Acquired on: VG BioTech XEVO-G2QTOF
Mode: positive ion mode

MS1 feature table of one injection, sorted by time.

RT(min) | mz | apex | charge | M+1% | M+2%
7.26 | 185.153 | 1.9e2 | - | - | -
7.27 | 468.254 | 2.2e2 | - | - | -
7.27 | 142.123 | 2.1e2 | - | - | -
7.27 | 223.169 | 1.4e2 | - | - | -
7.27 | 199.169 | 1.3e2 | - | - | -
7.27 | 195.993 | 1.3e2 | - | - | -
7.27 | 253.217 | 2.5e2 | - | - | -
7.27 | 94.045 | 1.7e2 | - | - | -
7.28 | 151.032 | 1.5e2 | - | - | -
7.28 | 140.995 | 1.3e2 | - | - | -
7.28 | 224.158 | 1.9e2 | - | - | -
7.28 | 113.018 | 1.7e2 | - | - | -
7.28 | 153.126 | 1.3e2 | - | - | -
7.28 | 293.213 | 1.2e2 | - | - | -
7.29 | 171.147 | 1.8e2 | - | - | -
7.29 | 147.930 | 1.5e2 | - | - | -
7.29 | 269.213 | 1.2e2 | - | - | -
7.29 | 112.518 | 2.1e2 | - | - | -
7.29 | 128.950 | 1.8e2 | - | - | -
7.29 | 113.015 | 1.2e2 | - | - | -
7.29 | 167.147 | 1.2e2 | - | - | -
7.29 | 171.135 | 1.2e2 | - | - | -
7.30 | 130.007 | 3.5e2 | - | - | -
7.30 | 148.060 | 1.4e2 | - | - | -
7.30 | 186.977 | 1.2e2 | - | - | -
7.31 | 130.967 | 2.0e2 | - | - | -
7.31 | 141.982 | 1.4e2 | - | - | -
7.31 | 184.983 | 4.0e2 | - | - | -
7.31 | 195.991 | 1.5e2 | - | - | -
7.31 | 153.130 | 1.4e2 | - | - | -
7.32 | 139.986 | 2.6e2 | - | - | -
7.32 | 102.012 | 1.5e2 | - | - | -
7.32 | 151.036 | 1.4e2 | - | - | -
7.32 | 153.122 | 1.2e2 | - | - | -
7.32 | 139.988 | 2.4e2 | - | - | -
7.32 | 516.261 | 1.8e2 | - | - | -
7.32 | 102.033 | 1.2e2 | - | - | -
7.32 | 89.508 | 1.7e2 | - | - | -
7.32 | 449.123 | 1.5e2 | - | - | -
7.33 | 91.502 | 1.8e2 | - | - | -
7.33 | 128.950 | 1.4e2 | - | - | -
7.33 | 130.050 | 1.4e2 | - | - | -
7.34 | 500.239 | 2.0e2 | - | - | -
7.34 | 186.978 | 2.0e2 | - | - | -
7.34 | 185.151 | 1.7e2 | - | - | -
7.34 | 481.224 | 1.2e2 | - | - | -
7.34 | 537.181 | 1.7e2 | - | - | -
7.34 | 449.107 | 2.7e2 | - | - | -
7.34 | 188.956 | 1.5e2 | - | - | -
7.35 | 544.296 | 2.3e2 | - | - | -
7.35 | 197.152 | 1.2e2 | - | - | -
7.35 | 500.231 | 2.3e2 | - | - | -
7.35 | 182.959 | 1.5e2 | - | - | -
7.35 | 141.980 | 1.2e2 | - | - | -
7.36 | 90.505 | 2.3e2 | - | - | -
7.36 | 538.186 | 1.2e2 | - | - | -
7.36 | 251.198 | 2.2e2 | - | - | -
7.36 | 130.004 | 2.3e2 | - | - | -
7.36 | 171.137 | 1.2e2 | - | - | -
7.37 | 224.165 | 2.7e2 | - | - | -
7.37 | 113.015 | 1.4e2 | - | - | -
7.37 | 190.953 | 1.4e2 | - | - | -
7.40 | 158.954 | 1.4e2 | - | - | -
7.40 | 141.984 | 1.4e2 | - | - | -
7.40 | 113.018 | 2.4e2 | - | - | -
7.41 | 90.504 | 2.4e2 | - | - | -
7.41 | 190.959 | 2.0e2 | - | - | -
7.41 | 355.103 | 1.3e2 | - | - | -
7.41 | 199.031 | 1.2e2 | - | - | -
7.41 | 184.986 | 4.0e2 | - | - | -
7.41 | 147.932 | 1.6e2 | - | - | -
7.41 | 171.992 | 1.5e2 | - | - | -
7.41 | 169.974 | 1.9e2 | - | - | -
7.42 | 253.216 | 1.9e2 | - | - | -
7.42 | 186.982 | 1.6e2 | - | - | -
7.42 | 130.967 | 1.9e2 | - | - | -
7.42 | 153.130 | 1.7e2 | - | - | -
7.43 | 102.012 | 1.8e2 | - | - | -
7.43 | 195.993 | 1.3e2 | - | - | -
7.43 | 449.119 | 1.3e2 | - | - | -
7.43 | 140.992 | 1.2e2 | - | - | -
7.43 | 182.987 | 1.2e2 | - | - | -
7.44 | 110.020 | 2.6e2 | - | - | -
7.44 | 465.227 | 1.5e2 | 1 | 48 | -
7.44 | 150.025 | 2.5e2 | - | - | -
7.46 | 178.061 | 2.2e2 | - | - | -
7.46 | 224.160 | 1.8e2 | - | - | -
7.46 | 190.958 | 1.7e2 | - | - | -
7.46 | 385.216 | 1.7e2 | - | - | -
7.46 | 489.226 | 1.4e2 | - | - | -
7.46 | 225.185 | 1.4e2 | - | - | -
7.47 | 111.520 | 3.1e2 | - | - | -
7.47 | 156.989 | 2.0e2 | - | - | -
7.47 | 112.516 | 2.0e2 | - | - | -
7.47 | 199.170 | 1.6e2 | - | - | -
7.47 | 223.097 | 1.3e2 | - | - | -
7.48 | 90.505 | 4.1e2 | - | - | -
7.48 | 223.989 | 1.4e2 | - | - | -
7.49 | 971.434 | 1.8e2 | 1 | 41 | -
7.49 | 519.234 | 1.7e2 | - | - | -
7.49 | 110.018 | 3.0e2 | - | - | -
7.49 | 431.221 | 2.4e2 | - | - | -
7.49 | 128.951 | 1.4e2 | - | - | -
7.50 | 163.039 | 3.9e2 | - | - | -
7.50 | 149.930 | 1.8e2 | - | - | -
7.50 | 251.201 | 1.7e2 | - | - | -
7.50 | 537.248 | 1.4e2 | - | - | -
7.50 | 158.984 | 1.2e2 | - | - | -
7.50 | 188.959 | 1.6e2 | - | - | -
7.51 | 186.959 | 1.4e2 | - | - | -
7.51 | 186.977 | 1.4e2 | - | - | -
7.51 | 293.215 | 1.2e2 | - | - | -
7.52 | 147.931 | 1.2e2 | - | - | -
7.52 | 184.984 | 3.2e2 | - | - | -
7.52 | 91.504 | 1.4e2 | - | - | -
7.55 | 143.037 | 1.9e2 | - | - | -
7.55 | 171.138 | 1.2e2 | - | - | -
7.55 | 139.988 | 3.0e2 | - | - | -
7.55 | 111.520 | 2.5e2 | - | - | -
7.55 | 182.962 | 1.6e2 | - | - | -
7.55 | 112.519 | 1.2e2 | - | - | -
7.56 | 224.166 | 2.6e2 | - | - | -
7.56 | 190.956 | 1.8e2 | - | - | -
7.57 | 177.053 | 1.9e2 | - | - | -
7.57 | 449.115 | 2.6e2 | - | - | -
7.57 | 580.324 | 2.1e2 | - | - | -
7.57 | 195.994 | 1.3e2 | - | - | -
7.57 | 114.016 | 1.2e2 | - | - | -
7.57 | 223.990 | 2.1e2 | - | - | -
7.57 | 199.166 | 1.4e2 | - | - | -
7.58 | 147.929 | 1.5e2 | - | - | -
7.58 | 94.046 | 1.4e2 | - | - | -
7.58 | 130.966 | 1.3e2 | - | - | -
7.58 | 355.100 | 1.3e2 | - | - | -
7.59 | 186.953 | 1.8e2 | - | - | -
7.59 | 142.122 | 1.8e2 | - | - | -
7.59 | 140.997 | 1.3e2 | - | - | -
7.59 | 190.960 | 1.5e2 | - | - | -
7.59 | 141.983 | 1.6e2 | - | - | -
7.59 | 153.123 | 1.2e2 | - | - | -
7.60 | 139.986 | 3.5e2 | - | - | -
7.60 | 674.371 | 1.7e2 | - | - | -
7.60 | 171.138 | 1.6e2 | - | - | -
7.60 | 167.145 | 1.2e2 | - | - | -
7.60 | 148.061 | 1.2e2 | - | - | -
7.60 | 181.157 | 1.2e2 | - | - | -
7.61 | 111.522 | 2.1e2 | - | - | -
7.61 | 188.960 | 1.3e2 | - | - | -
7.61 | 130.048 | 1.4e2 | - | - | -
7.61 | 156.989 | 2.0e2 | - | - | -
7.62 | 169.979 | 1.8e2 | - | - | -
7.62 | 242.285 | 1.5e2 | - | - | -
7.62 | 674.385 | 1.5e2 | - | - | -
7.62 | 142.119 | 1.3e2 | - | - | -
7.63 | 164.044 | 1.3e2 | - | - | -
7.63 | 148.060 | 1.5e2 | - | - | -
7.63 | 186.979 | 1.3e2 | - | - | -
7.63 | 130.006 | 2.5e2 | - | - | -
7.63 | 130.969 | 1.9e2 | - | - | -
7.64 | 169.976 | 2.0e2 | - | - | -
7.64 | 251.202 | 1.6e2 | - | - | -
7.64 | 143.042 | 1.6e2 | - | - | -
7.64 | 112.520 | 1.5e2 | - | - | -
7.65 | 281.246 | 1.6e2 | - | - | -
7.65 | 156.990 | 1.6e2 | - | - | -
7.65 | 171.146 | 1.5e2 | - | - | -
7.65 | 449.113 | 1.8e2 | - | - | -
7.65 | 89.506 | 1.2e2 | - | - | -
7.66 | 90.505 | 2.5e2 | - | - | -
7.66 | 112.517 | 2.0e2 | - | - | -
7.66 | 242.281 | 1.4e2 | - | - | -
7.66 | 147.930 | 1.3e2 | - | - | -
7.67 | 158.958 | 3.6e2 | - | - | -
7.67 | 113.016 | 1.7e2 | - | - | -
7.67 | 269.211 | 1.5e2 | - | - | -
7.67 | 186.956 | 1.5e2 | - | - | -
7.67 | 110.019 | 2.8e2 | - | - | -
7.67 | 295.222 | 1.6e2 | - | - | -
7.67 | 185.158 | 2.2e2 | - | - | -
7.67 | 269.206 | 1.5e2 | - | - | -
7.68 | 169.976 | 1.9e2 | - | - | -
7.68 | 213.190 | 1.2e2 | - | - | -
7.69 | 130.008 | 2.6e2 | - | - | -
7.69 | 91.504 | 1.3e2 | - | - | -
7.72 | 305.573 | 4.6e2 | 2 | 38 | -
7.72 | 224.164 | 3.6e2 | - | - | -
7.72 | 405.247 | 3.5e2 | - | - | -
7.72 | 163.037 | 3.1e2 | - | - | -
7.72 | 345.601 | 2.9e2 | - | - | -
7.72 | 594.192 | 2.4e2 | - | - | -
7.72 | 595.264 | 1.5e2 | - | - | -
7.72 | 188.954 | 1.3e2 | - | - | -
7.73 | 1059.340 | 4.7e2 | - | - | -
7.73 | 324.086 | 3.7e2 | - | - | -
7.73 | 309.111 | 3.3e2 | - | - | -
7.73 | 608.141 | 2.8e2 | - | - | -
7.73 | 328.627 | 2.4e2 | - | - | -
7.73 | 1060.365 | 2.2e2 | - | - | -
7.73 | 153.125 | 2.0e2 | - | - | -
7.73 | 346.602 | 1.5e2 | - | - | -
7.75 | 551.152 | 3.4e2 | - | - | -
7.75 | 316.104 | 3.2e2 | - | - | -
7.75 | 553.218 | 1.8e2 | - | - | -
7.75 | 130.052 | 1.3e2 | - | - | -
7.76 | 130.048 | 1.3e2 | - | - | -
7.77 | 156.991 | 1.5e2 | - | - | -
7.77 | 131.535 | 1.3e2 | - | - | -
7.78 | 197.151 | 1.6e2 | - | - | -
7.78 | 130.967 | 1.5e2 | - | - | -
7.79 | 465.233 | 2.3e2 | - | - | -
7.79 | 528.295 | 1.2e2 | - | - | -
7.80 | 140.996 | 2.1e2 | - | - | -
7.80 | 130.007 | 2.4e2 | - | - | -
7.80 | 325.587 | 1.9e2 | - | - | -
7.80 | 355.102 | 1.3e2 | - | - | -
7.81 | 195.994 | 1.5e2 | - | - | -
7.81 | 112.519 | 2.1e2 | - | - | -
7.81 | 186.959 | 1.8e2 | - | - | -
7.81 | 325.094 | 1.3e2 | - | - | -
7.82 | 113.016 | 1.6e2 | - | - | -
7.82 | 224.166 | 2.6e2 | - | - | -
7.82 | 158.963 | 2.2e2 | - | - | -
7.82 | 465.215 | 1.3e2 | - | - | -
7.82 | 91.502 | 1.2e2 | - | - | -
7.83 | 449.101 | 2.1e2 | - | - | -
7.83 | 90.504 | 3.2e2 | - | - | -
7.83 | 163.034 | 3.0e2 | - | - | -
7.84 | 130.044 | 1.4e2 | - | - | -
7.87 | 281.247 | 2.6e2 | - | - | -
7.87 | 148.061 | 1.7e2 | - | - | -
7.87 | 90.508 | 2.9e2 | - | - | -
7.87 | 111.521 | 2.7e2 | - | - | -
7.87 | 279.227 | 1.2e2 | - | - | -
7.88 | 153.129 | 2.0e2 | - | - | -
7.88 | 188.953 | 1.4e2 | - | - | -
7.88 | 142.122 | 2.6e2 | - | - | -
7.88 | 130.007 | 2.4e2 | - | - | -
7.88 | 141.982 | 1.4e2 | - | - | -
7.88 | 199.173 | 1.2e2 | - | - | -
7.88 | 295.222 | 1.6e2 | - | - | -
7.89 | 131.533 | 1.6e2 | - | - | -
7.89 | 149.932 | 1.2e2 | - | - | -
7.89 | 213.185 | 1.6e2 | - | - | -
7.90 | 112.519 | 2.3e2 | - | - | -
7.90 | 188.958 | 1.6e2 | - | - | -
7.90 | 225.187 | 1.3e2 | - | - | -
7.90 | 281.247 | 3.3e2 | - | - | -
7.90 | 102.013 | 1.7e2 | - | - | -
7.91 | 186.981 | 1.8e2 | - | - | -
7.91 | 143.036 | 1.7e2 | - | - | -
7.92 | 251.199 | 1.5e2 | - | - | -
7.92 | 158.961 | 4.4e2 | - | - | -
7.92 | 142.121 | 2.5e2 | - | - | -
7.92 | 269.211 | 2.2e2 | - | - | -
7.92 | 190.956 | 1.7e2 | - | - | -
7.92 | 199.167 | 1.4e2 | - | - | -
7.92 | 91.499 | 1.2e2 | - | - | -
7.93 | 511.196 | 2.5e2 | - | - | -
7.93 | 94.044 | 1.7e2 | - | - | -
7.93 | 128.949 | 1.6e2 | - | - | -
7.94 | 224.169 | 2.0e2 | - | - | -
7.94 | 355.102 | 1.5e2 | - | - | -
7.94 | 111.524 | 1.4e2 | - | - | -
7.94 | 143.039 | 1.7e2 | - | - | -
7.94 | 281.252 | 2.5e2 | - | - | -
7.94 | 110.020 | 2.5e2 | - | - | -
7.95 | 130.967 | 3.0e2 | - | - | -
7.95 | 511.206 | 1.3e2 | - | - | -
7.96 | 113.015 | 2.0e2 | - | - | -
7.96 | 281.242 | 1.8e2 | - | - | -
7.96 | 147.927 | 1.6e2 | - | - | -
7.96 | 251.200 | 2.0e2 | - | - | -
7.96 | 227.201 | 1.7e2 | - | - | -
7.96 | 295.228 | 1.5e2 | - | - | -
7.96 | 188.956 | 1.4e2 | - | - | -
7.97 | 142.121 | 2.5e2 | - | - | -
7.97 | 91.504 | 2.1e2 | - | - | -
7.98 | 224.161 | 2.0e2 | - | - | -
7.98 | 511.190 | 2.0e2 | - | - | -
7.98 | 130.007 | 3.2e2 | - | - | -
7.98 | 151.036 | 1.8e2 | - | - | -
7.98 | 169.977 | 1.8e2 | - | - | -
7.99 | 148.059 | 2.1e2 | - | - | -
7.99 | 213.185 | 1.7e2 | - | - | -
7.99 | 149.929 | 1.5e2 | - | - | -
7.99 | 153.126 | 2.2e2 | - | - | -
7.99 | 281.248 | 1.9e2 | - | - | -
7.99 | 186.955 | 1.2e2 | - | - | -
8.00 | 199.169 | 1.7e2 | - | - | -
8.00 | 99.081 | 1.3e2 | - | - | -
8.00 | 90.506 | 3.4e2 | - | - | -
8.00 | 94.043 | 1.7e2 | - | - | -
8.00 | 94.046 | 1.5e2 | - | - | -
8.01 | 139.989 | 2.8e2 | - | - | -
8.01 | 281.243 | 2.0e2 | - | - | -
8.01 | 156.989 | 1.8e2 | - | - | -
8.01 | 171.149 | 1.2e2 | - | - | -
8.01 | 182.960 | 1.2e2 | - | - | -
8.04 | 511.194 | 2.1e2 | 1 | 35 | -
8.04 | 111.521 | 3.3e2 | - | - | -
8.04 | 91.503 | 1.9e2 | - | - | -
8.04 | 186.979 | 1.8e2 | - | - | -
8.04 | 130.045 | 1.6e2 | - | - | -
8.04 | 223.988 | 1.3e2 | - | - | -
8.05 | 112.520 | 1.6e2 | - | - | -
8.05 | 130.049 | 1.5e2 | - | - | -
8.05 | 171.154 | 1.2e2 | - | - | -
8.06 | 90.506 | 1.5e2 | - | - | -
8.06 | 158.000 | 4.3e2 | 1 | 13 | -
8.06 | 158.957 | 3.6e2 | - | - | -
8.06 | 188.955 | 1.7e2 | - | - | -
8.07 | 143.039 | 2.0e2 | - | - | -
8.07 | 141.980 | 1.5e2 | - | - | -
8.07 | 113.016 | 2.5e2 | - | - | -
8.07 | 141.983 | 1.7e2 | - | - | -
8.07 | 195.995 | 1.3e2 | - | - | -
8.08 | 163.040 | 4.3e2 | - | - | -
8.08 | 357.316 | 2.3e2 | - | - | -
8.08 | 251.196 | 1.5e2 | - | - | -
8.08 | 147.929 | 1.6e2 | - | - | -
8.08 | 112.517 | 1.8e2 | - | - | -
8.09 | 158.004 | 4.1e2 | - | - | -
8.09 | 90.508 | 2.0e2 | - | - | -
8.09 | 297.244 | 1.6e2 | - | - | -
8.09 | 158.965 | 3.5e2 | - | - | -
8.10 | 224.166 | 3.9e2 | - | - | -
8.10 | 130.963 | 1.7e2 | - | - | -
8.10 | 184.079 | 1.3e2 | - | - | -
8.10 | 139.987 | 3.5e2 | - | - | -
8.11 | 223.985 | 1.3e2 | - | - | -
8.12 | 511.194 | 1.8e2 | - | - | -
8.12 | 184.087 | 1.7e2 | - | - | -
8.12 | 186.985 | 1.4e2 | - | - | -
8.12 | 156.993 | 1.3e2 | - | - | -
8.12 | 227.201 | 1.7e2 | - | - | -
8.12 | 188.959 | 1.6e2 | - | - | -
8.12 | 251.199 | 1.2e2 | - | - | -
8.12 | 130.050 | 2.5e2 | - | - | -
8.12 | 153.127 | 1.4e2 | - | - | -
8.12 | 449.111 | 1.3e2 | - | - | -
8.13 | 158.961 | 3.9e2 | - | - | -
8.13 | 129.126 | 2.5e2 | - | - | -
8.13 | 130.004 | 1.5e2 | - | - | -
8.13 | 279.238 | 1.3e2 | - | - | -
8.14 | 90.506 | 3.0e2 | - | - | -
8.14 | 355.098 | 1.6e2 | - | - | -
8.14 | 111.518 | 3.3e2 | - | - | -
8.14 | 89.508 | 1.7e2 | - | - | -
8.14 | 140.995 | 1.2e2 | - | - | -
8.15 | 130.012 | 1.6e2 | - | - | -
8.15 | 188.959 | 1.8e2 | - | - | -
8.15 | 94.045 | 1.4e2 | - | - | -
8.15 | 213.186 | 1.4e2 | - | - | -
8.15 | 149.932 | 1.4e2 | - | - | -
8.16 | 158.002 | 4.7e2 | - | - | -
8.16 | 387.186 | 1.4e2 | - | - | -
8.16 | 91.504 | 1.9e2 | - | - | -
8.16 | 224.163 | 3.6e2 | - | - | -
8.16 | 129.128 | 1.3e2 | - | - | -
8.17 | 149.928 | 2.1e2 | - | - | -
8.17 | 251.199 | 1.9e2 | - | - | -
8.17 | 279.231 | 1.5e2 | - | - | -
8.17 | 139.988 | 3.9e2 | - | - | -
8.17 | 131.533 | 1.6e2 | - | - | -
8.17 | 142.123 | 1.8e2 | - | - | -
8.17 | 186.953 | 1.4e2 | - | - | -
8.18 | 199.169 | 1.4e2 | - | - | -
8.21 | 110.019 | 2.0e2 | - | - | -
8.21 | 171.152 | 1.6e2 | - | - | -
8.21 | 156.992 | 2.2e2 | - | - | -
8.21 | 130.007 | 2.1e2 | - | - | -
8.21 | 190.958 | 1.7e2 | - | - | -
8.21 | 148.060 | 1.3e2 | - | - | -
8.21 | 151.037 | 1.3e2 | - | - | -
8.22 | 213.183 | 1.9e2 | - | - | -
8.22 | 142.120 | 1.4e2 | - | - | -
8.22 | 112.521 | 1.3e2 | - | - | -
8.23 | 188.957 | 1.3e2 | - | - | -
8.23 | 90.504 | 3.3e2 | - | - | -
8.24 | 157.999 | 2.6e2 | - | - | -
8.25 | 113.016 | 2.5e2 | - | - | -
8.25 | 151.033 | 1.2e2 | - | - | -
8.25 | 224.169 | 1.9e2 | - | - | -
8.25 | 130.964 | 1.7e2 | - | - | -
8.25 | 182.960 | 1.2e2 | - | - | -
8.26 | 139.988 | 4.1e2 | - | - | -
8.26 | 90.507 | 2.9e2 | - | - | -
8.26 | 130.010 | 2.1e2 | - | - | -
8.26 | 295.222 | 1.9e2 | - | - | -
8.26 | 131.535 | 1.8e2 | - | - | -
8.26 | 143.035 | 1.2e2 | - | - | -
8.26 | 279.230 | 1.9e2 | - | - | -
8.26 | 223.991 | 1.8e2 | - | - | -
8.26 | 91.503 | 1.7e2 | - | - | -
8.26 | 141.983 | 1.7e2 | - | - | -
8.26 | 355.096 | 1.4e2 | - | - | -
8.27 | 163.038 | 2.6e2 | - | - | -
8.27 | 295.228 | 1.3e2 | - | - | -
8.27 | 153.127 | 1.7e2 | - | - | -
8.27 | 449.109 | 1.7e2 | - | - | -
